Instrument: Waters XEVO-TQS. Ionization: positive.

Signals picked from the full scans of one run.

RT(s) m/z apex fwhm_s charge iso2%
72 84.373 1.2e7 10 - -
72 133.430 1.1e7 8 - -
72 121.070 1.1e7 55 - -
72 129.331 1.1e7 22 - -
72 155.588 1.1e7 18 - -
72 145.982 1.1e7 37 - -
72 128.498 1.1e7 10 - -
72 163.400 1.1e7 16 - -
72 74.254 1.0e7 10 - -
72 98.462 1.0e7 10 - -
72 120.749 1.0e7 27 - -
72 120.877 1.0e7 31 - -
72 142.780 1.0e7 24 - -
72 137.080 1.0e7 20 - -
72 146.302 1.0e7 22 - -
72 155.139 1.0e7 18 - -
72 114.986 9.8e6 12 - -
72 139.001 9.3e6 14 - -
72 121.262 9.1e6 10 - -
72 113.833 9.1e6 20 - -
72 160.327 8.5e6 20 - -
72 138.809 8.3e6 18 - -
74 138.489 1.9e7 18 - -
74 176.785 1.2e7 45 - -
74 145.533 1.1e7 18 - -
74 161.607 1.1e7 14 - -
74 146.238 1.0e7 27 - -
74 174.031 1.0e7 10 - -
74 97.630 1.0e7 14 - -
74 114.857 9.9e6 41 - -
74 159.046 9.7e6 27 - -
74 110.503 9.6e6 16 - -
74 170.765 9.5e6 27 - -
87 125.616 1.9e7 12 - -
89 203.680 2.2e7 8 - -
89 218.985 2.1e7 16 - -
89 218.857 2.0e7 18 - -
89 170.317 1.9e7 12 - -
89 218.793 1.9e7 20 - -
91 527.417 2.2e7 8 - -
91 126.321 2.2e7 12 - -
91 172.686 2.1e7 10 - -
91 526.904 2.1e7 8 - -
91 219.305 2.1e7 18 - -
91 526.712 2.0e7 8 - -
91 527.609 2.0e7 8 - -
91 219.369 1.9e7 16 - -
91 125.552 1.8e7 12 - -
91 129.715 1.8e7 22 - -
91 219.434 1.6e7 14 - -
93 191.834 2.2e7 16 - -
93 129.779 2.2e7 16 - -
93 191.770 2.2e7 16 - -
93 74.254 2.2e7 12 - -
93 73.805 2.1e7 14 - -
93 112.616 2.1e7 18 - -
93 131.764 2.1e7 10 - -
93 192.410 2.1e7 8 - -
93 98.655 1.9e7 20 - -
93 73.741 1.9e7 12 - -
93 132.469 1.8e7 12 - -
93 139.449 1.7e7 8 - -
93 143.356 1.6e7 8 - -
93 140.922 1.6e7 18 - -
93 129.651 1.5e7 24 - -
95 191.898 2.2e7 16 - -
95 192.218 2.2e7 16 - -
95 58.306 2.0e7 8 - -
95 102.177 2.0e7 16 - -
95 58.242 2.0e7 10 - -
95 102.241 1.8e7 22 - -
95 102.305 1.8e7 16 - -
95 191.705 1.8e7 14 - -
95 128.434 1.8e7 10 - -
95 56.385 1.7e7 8 - -
95 74.382 1.6e7 8 - -
95 116.458 1.6e7 14 - -
95 160.006 1.4e7 37 - -
95 143.292 1.4e7 16 - -
97 133.622 2.2e7 20 - -
97 58.050 2.1e7 12 - -
97 57.666 2.0e7 6 - -
97 131.700 2.0e7 14 - -
97 102.049 2.0e7 16 - -
97 101.921 2.0e7 16 - -
97 102.113 1.9e7 27 - -
97 102.369 1.8e7 18 - -
97 101.857 1.7e7 16 - -
97 101.985 1.7e7 18 - -
103 176.721 5.9e6 8 - -
105 101.601 9.3e6 8 - -
109 104.995 1.9e7 8 - -
109 105.187 1.7e7 10 - -
109 105.059 1.6e7 8 - -
111 104.611 2.2e7 8 - -
113 56.001 2.2e7 20 - -
113 55.809 2.2e7 14 - -
113 144.509 2.1e7 8 - -
113 55.745 2.1e7 12 - -
113 56.321 1.9e7 12 - -
113 55.681 1.8e7 14 - -
113 74.126 1.7e7 16 - -
113 74.190 1.6e7 22 - -
113 88.023 1.4e7 27 - -
113 74.318 1.4e7 10 - -
113 88.215 1.2e7 16 - -
113 147.326 1.2e7 45 - -
113 88.279 1.0e7 20 - -
113 148.799 9.8e6 29 - -
115 56.257 2.0e7 12 - -
115 59.523 1.9e7 18 - -
115 73.998 1.5e7 22 - -
115 183.957 1.4e7 39 - -
115 87.831 1.3e7 33 - -
115 130.932 1.3e7 18 - -
115 183.765 1.3e7 18 - -
115 72.012 1.3e7 10 - -
115 74.382 1.2e7 8 - -
115 140.410 1.2e7 14 - -
115 143.292 1.1e7 24 - -
115 70.155 1.1e7 8 - -
115 100.192 1.1e7 31 - -
115 177.425 1.1e7 14 - -
115 143.164 1.1e7 12 - -
115 84.373 1.1e7 10 - -
115 142.908 1.1e7 61 - -
115 114.153 9.9e6 27 - -
117 61.253 2.2e7 14 - -
117 184.149 1.7e7 24 - -
117 184.021 1.7e7 29 - -
117 184.405 1.5e7 18 - -
117 160.134 1.5e7 31 - -
117 184.277 1.5e7 24 - -
117 184.085 1.5e7 27 - -
117 160.327 1.4e7 31 - -
117 113.384 1.4e7 16 - -
117 60.484 1.4e7 10 - -
117 146.878 1.4e7 71 - -
117 116.458 1.3e7 10 - -
117 87.511 1.3e7 10 - -
117 147.134 1.3e7 112 - -
117 146.942 1.3e7 131 - -
117 61.381 1.3e7 10 - -
117 147.198 1.2e7 43 - -
117 138.553 1.1e7 12 - -
117 143.036 1.1e7 131 - -
117 279.690 1.0e7 24 - -
117 147.390 1.0e7 29 - -
117 69.899 1.0e7 8 - -
117 121.198 1.0e7 22 - -
117 87.703 9.6e6 24 - -
119 61.317 2.2e7 18 - -
119 60.548 2.1e7 14 - -
119 184.213 1.6e7 29 - -
119 160.198 1.6e7 31 - -
119 160.262 1.6e7 35 - -
119 160.006 1.5e7 27 - -
119 159.814 1.5e7 16 - -
119 183.829 1.4e7 22 - -
119 160.391 1.4e7 29 - -
119 183.893 1.4e7 22 - -
119 120.557 1.4e7 14 - -
119 159.750 1.3e7 14 - -
119 160.455 1.3e7 29 - -
119 184.341 1.3e7 20 - -
119 159.942 1.3e7 18 - -
119 146.750 1.2e7 41 - -
119 100.128 1.2e7 51 - -
119 85.077 1.2e7 14 - -
119 145.469 1.2e7 12 - -
119 183.701 1.1e7 22 - -
119 129.203 1.0e7 39 - -
119 128.819 1.0e7 14 - -
119 85.141 1.0e7 12 - -
119 138.873 9.5e6 16 - -
121 159.878 1.6e7 16 - -
121 160.070 1.6e7 35 - -
121 83.092 1.1e7 10 - -
127 157.765 2.1e7 33 - -
129 157.701 2.1e7 27 - -
134 158.405 2.2e7 31 - -
134 157.637 2.1e7 24 - -
134 158.469 1.8e7 29 - -
134 157.573 1.4e7 14 - -
134 153.026 1.4e7 18 - -
134 153.090 1.4e7 12 - -
134 158.790 1.1e7 12 - -
134 152.962 1.0e7 20 - -
136 55.745 1.9e7 14 - -
136 55.681 1.8e7 10 - -
136 56.193 1.5e7 16 - -
136 158.533 1.4e7 27 - -
136 98.398 1.2e7 10 - -
136 171.085 1.1e7 49 - -
136 158.982 1.1e7 20 - -
136 112.104 1.1e7 18 - -
136 112.168 1.1e7 31 - -
136 129.011 1.1e7 10 - -
136 112.360 1.0e7 12 - -
136 88.151 1.0e7 14 - -
136 84.949 1.0e7 14 - -
136 159.110 9.5e6 18 - -
136 138.809 9.4e6 8 - -
136 149.120 9.2e6 39 - -
138 61.381 1.6e7 10 - -
138 74.062 1.4e7 14 - -
138 83.156 1.3e7 108 - -
138 145.469 1.2e7 12 - -
138 85.013 1.2e7 49 - -
138 178.578 1.2e7 37 - -
138 116.330 1.2e7 10 - -
138 85.141 1.2e7 33 - -
138 55.616 1.2e7 10 - -
138 127.089 1.1e7 37 - -
138 129.267 1.1e7 29 - -
138 179.538 1.1e7 8 - -
138 82.772 1.1e7 122 - -
138 130.420 1.1e7 31 - -
138 59.203 1.1e7 8 - -
138 159.174 1.0e7 24 - -
138 141.755 1.0e7 14 - -
138 112.232 1.0e7 33 - -
138 148.863 1.0e7 20 - -
138 219.241 9.8e6 29 - -
138 158.918 9.7e6 20 - -
138 159.238 9.6e6 37 - -
138 129.715 9.5e6 31 - -
138 145.533 9.4e6 10 - -
138 102.241 9.4e6 18 - -
138 143.932 9.4e6 41 - -
138 72.140 9.4e6 12 - -
138 125.168 9.1e6 16 - -
140 60.420 1.8e7 10 - -
140 84.181 1.5e7 41 - -
140 85.205 1.3e7 31 - -
140 83.028 1.2e7 18 - -
140 74.318 1.1e7 10 - -
140 87.959 1.1e7 86 - -
140 143.228 1.1e7 22 - -
140 100.256 1.1e7 24 - -
140 116.138 1.1e7 18 - -
140 129.331 1.1e7 20 - -
140 113.448 1.1e7 14 - -
140 128.498 1.0e7 10 - -
140 171.213 1.0e7 65 - -
140 142.844 1.0e7 49 - -
140 88.215 1.0e7 14 - -
140 176.721 1.0e7 35 - -
140 162.504 9.9e6 8 - -
140 70.027 9.6e6 16 - -
142 55.809 1.7e7 18 - -
142 84.309 1.5e7 43 - -
142 120.557 1.5e7 12 - -
142 147.262 1.3e7 39 - -
142 119.340 1.2e7 12 - -
142 120.685 1.2e7 114 - -
142 143.164 1.2e7 67 - -
142 59.075 1.1e7 10 - -
144 125.232 1.1e7 20 - -
148 136.504 2.1e7 18 - -
152 278.538 1.1e7 8 - -
156 127.666 1.2e7 120 - -
156 144.252 1.1e7 27 - -
158 55.809 1.8e7 10 - -
158 87.511 1.4e7 10 - -
158 55.681 1.4e7 10 - -
158 83.284 1.3e7 33 - -
158 138.553 1.3e7 37 - -
158 129.139 1.3e7 230 - -
158 59.075 1.3e7 10 - -
158 147.262 1.2e7 29 - -
158 179.538 1.2e7 14 - -
158 139.193 1.2e7 371 - -
158 171.277 1.2e7 69 - -
158 126.961 1.1e7 16 - -
158 128.498 1.1e7 10 - -
158 127.025 1.0e7 31 - -
158 138.937 1.0e7 53 - -
158 126.897 1.0e7 31 - -
158 125.104 1.0e7 22 - -
158 130.484 1.0e7 12 - -
158 121.326 9.5e6 31 - -
158 140.794 8.9e6 20 - -
160 60.484 1.8e7 35 - -
160 55.873 1.7e7 10 - -
160 96.413 1.6e7 20 - -
160 98.398 1.2e7 12 - -
160 55.552 1.2e7 8 - -
160 138.809 1.1e7 80 - -
160 99.935 1.1e7 175 - -
160 127.282 1.1e7 33 - -
160 177.425 1.0e7 39 - -
160 139.321 9.9e6 14 - -
160 146.302 9.8e6 69 - -
160 159.878 9.7e6 51 - -
162 55.745 1.7e7 10 - -
162 56.257 1.5e7 33 - -
162 279.690 1.4e7 53 - -
162 74.126 1.4e7 35 - -
162 73.869 1.4e7 8 - -
162 119.404 1.4e7 10 - -
162 97.438 1.2e7 8 - -
162 59.459 1.2e7 10 - -
162 146.686 1.1e7 45 - -
162 74.318 1.1e7 12 - -
162 170.893 1.0e7 59 - -
162 74.254 1.0e7 10 - -
162 146.110 1.0e7 51 - -
162 59.203 1.0e7 10 - -
162 146.174 1.0e7 108 - -
162 125.809 1.0e7 37 - -
162 100.192 9.9e6 22 - -
162 139.449 9.3e6 12 - -
162 108.837 9.0e6 33 - -
162 125.681 9.0e6 22 - -
162 161.863 8.9e6 27 - -
162 116.266 8.9e6 14 - -
162 159.174 8.6e6 22 - -
164 83.028 1.4e7 37 - -
164 82.964 1.4e7 49 - -
164 55.616 1.4e7 10 - -
164 83.220 1.4e7 133 - -
164 83.348 1.3e7 10 - -
164 85.269 1.3e7 51 - -
164 120.557 1.3e7 14 - -
164 84.949 1.2e7 51 - -
164 88.087 1.1e7 53 - -
164 111.976 1.1e7 31 - -
164 162.568 1.0e7 57 - -
164 143.996 1.0e7 14 - -
164 140.922 1.0e7 24 - -
164 139.257 1.0e7 73 - -
164 130.676 1.0e7 49 - -
164 156.932 1.0e7 22 - -
164 110.503 9.8e6 20 - -
164 72.204 9.8e6 8 - -
164 158.533 9.8e6 27 - -
164 86.486 9.6e6 16 - -
164 112.296 9.5e6 16 - -
164 87.831 8.8e6 14 - -
164 219.113 8.6e6 31 - -
166 176.785 1.1e7 177 - -
166 128.947 9.1e6 31 - -
170 178.578 1.2e7 171 - -
170 278.538 8.8e6 8 - -
174 155.716 8.1e6 8 - -
174 219.049 7.0e6 8 - -
174 282.892 6.9e6 8 - -
180 87.511 1.3e7 10 - -
180 59.459 1.3e7 10 - -
180 146.046 1.2e7 55 - -
180 128.883 1.2e7 186 - -
180 59.395 1.2e7 8 - -
180 177.425 1.1e7 29 - -
180 100.256 1.1e7 104 - -
180 72.012 1.1e7 12 - -
180 143.292 1.1e7 20 - -
180 114.921 1.1e7 43 - -
180 143.228 1.1e7 63 - -
180 139.770 1.0e7 31 - -
180 160.327 1.0e7 20 - -
180 125.168 9.6e6 16 - -
180 142.267 9.5e6 29 - -
180 160.006 8.9e6 16 - -
180 126.961 8.5e6 29 - -
180 138.681 8.4e6 16 - -
183 59.523 2.1e7 16 - -
183 96.349 1.9e7 18 - -
183 56.065 1.8e7 35 - -
183 123.503 1.6e7 8 - -
183 56.129 1.6e7 12 - -
183 56.193 1.5e7 10 - -
183 161.607 1.4e7 55 - -
183 116.458 1.4e7 10 - -
183 127.089 1.3e7 63 - -
183 97.438 1.3e7 10 - -
183 83.732 1.2e7 218 - -
183 130.420 1.2e7 67 - -
183 140.858 1.2e7 33 - -
183 59.331 1.2e7 10 - -
183 126.321 1.2e7 102 - -
183 117.611 1.2e7 12 - -
183 130.740 1.2e7 124 - -
183 142.011 1.1e7 45 - -
183 83.348 1.1e7 33 - -
183 85.141 1.1e7 39 - -
183 129.267 1.1e7 55 - -
183 131.380 1.1e7 37 - -
183 147.390 1.1e7 27 - -
183 144.124 1.1e7 16 - -
183 192.154 1.1e7 35 - -
183 74.254 1.1e7 14 - -
183 171.149 1.0e7 283 - -
183 139.385 1.0e7 29 - -
183 131.444 1.0e7 10 - -
183 88.151 1.0e7 41 - -
183 116.330 9.9e6 20 - -
183 160.455 9.8e6 12 - -
183 162.504 9.2e6 12 - -
183 128.819 8.7e6 39 - -
